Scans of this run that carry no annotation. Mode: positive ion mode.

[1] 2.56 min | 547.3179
215.076=17
265.224=22
271.074=21
274.141=13
281.245=19
303.223=22
367.181=28
399.249=20
417.282=18
427.118=42
447.043=20
449.026=32
449.939=30
451.121=13
466.175=18
487.003=26
489.297=14
502.265=18
503.336=26
529.190=64
530.255=100
531.147=14

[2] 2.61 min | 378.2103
97.136=51
101.125=22
111.134=54
113.133=49
115.129=61
123.096=42
132.162=19
139.135=19
141.110=20
157.150=44
167.199=19
229.076=28
248.184=42
250.281=19
274.961=21
297.111=21
299.103=25
304.039=32
315.253=35
343.073=35
360.424=63
361.202=100

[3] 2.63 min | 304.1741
85.108=5
97.093=17
99.030=8
102.132=9
113.101=16
123.166=8
156.906=7
169.066=17
173.219=10
175.101=5
177.123=6
185.166=9
208.224=5
215.242=5
241.184=18
246.045=6
258.907=8
263.025=5
269.306=17
285.245=6
286.299=26
287.190=100

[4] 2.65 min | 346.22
115.156=4
121.150=3
137.932=3
140.945=9
149.044=4
183.057=4
229.935=5
241.178=5
269.125=5
270.257=4
282.164=4
283.127=22
290.932=3
301.161=18
302.155=8
311.266=4
319.204=6
328.220=20
329.198=100
330.125=6
330.837=6
346.218=35

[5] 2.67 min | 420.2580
109.098=16
114.974=9
151.140=14
155.083=16
157.123=9
177.116=10
279.249=8
320.142=15
321.163=11
323.037=10
323.969=21
345.026=17
361.399=10
376.254=79
377.058=9
379.187=10
389.332=16
390.857=14
403.162=91
404.245=100
407.445=10
413.300=24

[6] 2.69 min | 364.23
99.047=9
115.060=4
123.084=6
157.092=5
169.031=10
234.038=5
245.133=6
262.080=100
293.116=5
297.178=7
301.306=7
302.245=6
304.201=17
319.106=6
320.151=7
322.201=67
323.202=5
329.219=10
332.178=7
346.113=46
347.176=54
355.692=72

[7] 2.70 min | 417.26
99.043=4
123.116=29
124.119=19
162.076=4
176.090=7
185.124=3
190.841=2
202.107=77
203.110=67
216.122=97
217.126=100
242.144=3
243.142=4
285.188=6
331.746=3

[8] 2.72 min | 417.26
123.147=15
202.076=68
203.095=74
216.086=100
217.106=98
218.199=5
242.223=6
285.233=12
299.295=19
315.280=5
354.254=5
359.290=4
371.035=8
372.204=19
373.179=8
374.259=4
381.321=7
382.176=5
389.353=4
399.247=55
400.193=36
408.691=9

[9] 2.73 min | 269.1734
95.085=19
107.085=9
109.101=37
121.100=10
123.116=28
135.080=9
139.075=18
151.147=17
153.090=24
163.147=38
165.163=73
167.069=12
167.106=10
181.085=13
181.158=16
191.142=13
205.158=22
207.137=12
209.153=100
233.153=23
251.163=32
269.173=59

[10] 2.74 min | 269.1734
151.155=4
163.144=2
165.144=3
167.114=3
177.159=3
179.173=4
181.126=5
187.167=3
189.191=7
191.140=3
195.131=3
205.178=15
207.201=7
209.154=14
223.181=11
233.185=34
251.182=100

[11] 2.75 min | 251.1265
149.059=41
205.121=68
233.116=100
241.986=6
251.126=2

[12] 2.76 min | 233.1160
121.028=8
149.059=100
177.090=3
205.121=89
233.117=19

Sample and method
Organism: Homo sapiens
Mass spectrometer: LTQ Orbitrap Velos
Extract: MPLEx chloroform phase (lipids)
Treatment: icMERS-CoV infection
Time: 12 h
Method: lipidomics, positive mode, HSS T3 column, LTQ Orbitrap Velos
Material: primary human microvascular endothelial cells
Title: Primary human microvascular endothelial cells lipidome response to an icMERS (GNPS)
